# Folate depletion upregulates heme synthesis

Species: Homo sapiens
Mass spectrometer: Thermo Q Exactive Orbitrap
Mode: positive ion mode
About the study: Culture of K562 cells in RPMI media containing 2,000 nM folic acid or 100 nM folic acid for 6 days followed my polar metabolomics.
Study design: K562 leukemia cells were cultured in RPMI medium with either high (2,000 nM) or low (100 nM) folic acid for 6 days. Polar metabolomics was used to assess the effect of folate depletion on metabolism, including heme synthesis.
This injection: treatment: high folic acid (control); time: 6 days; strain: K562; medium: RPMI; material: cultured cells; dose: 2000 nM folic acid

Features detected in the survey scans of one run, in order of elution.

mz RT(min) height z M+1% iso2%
230.102 2.26 7.7e5 - - -
123.055 2.26 7.6e5 - - -
157.050 2.26 7.4e5 - - -
254.077 2.26 7.4e5 - - -
319.114 2.26 7.0e5 - - -
90.055 2.26 6.9e5 - - -
323.124 2.26 6.8e5 - - -
306.082 2.26 6.3e5 - - -
392.119 2.26 5.6e5 - - -
308.097 2.26 4.6e5 - - -
387.104 2.26 4.6e5 - - -
268.081 2.26 4.6e5 - - -
247.093 2.26 4.1e5 - - -
317.050 2.26 4.0e5 - - -
308.087 2.28 4.6e5 - - -
258.097 2.30 1.7e6 - - -
217.082 2.30 1.4e6 - - -
171.040 2.30 1.3e6 - - -
153.030 2.30 1.1e6 - - -
121.003 2.30 1.0e6 - - -
404.119 2.30 8.2e5 - - -
215.056 2.30 5.5e5 - - -
267.098 2.30 4.6e5 - - -
391.135 2.30 4.4e5 - - -
170.081 2.30 4.3e5 - - -
322.077 2.33 1.1e6 - - -
302.124 2.33 8.1e5 - - -
333.093 2.33 6.0e5 - - -
255.014 2.33 5.5e5 - - -
198.088 2.33 4.5e5 - - -
280.103 2.33 3.8e5 - - -
252.098 2.33 3.7e5 - - -
233.066 2.33 3.3e5 - - -
225.040 2.37 1.5e6 - - -
212.092 2.37 1.2e6 - - -
183.040 2.37 1.1e6 - - -
145.050 2.37 8.6e5 - - -
244.118 2.37 6.4e5 - - -
701.559 2.37 4.6e5 - - -
265.032 2.37 4.2e5 - - -
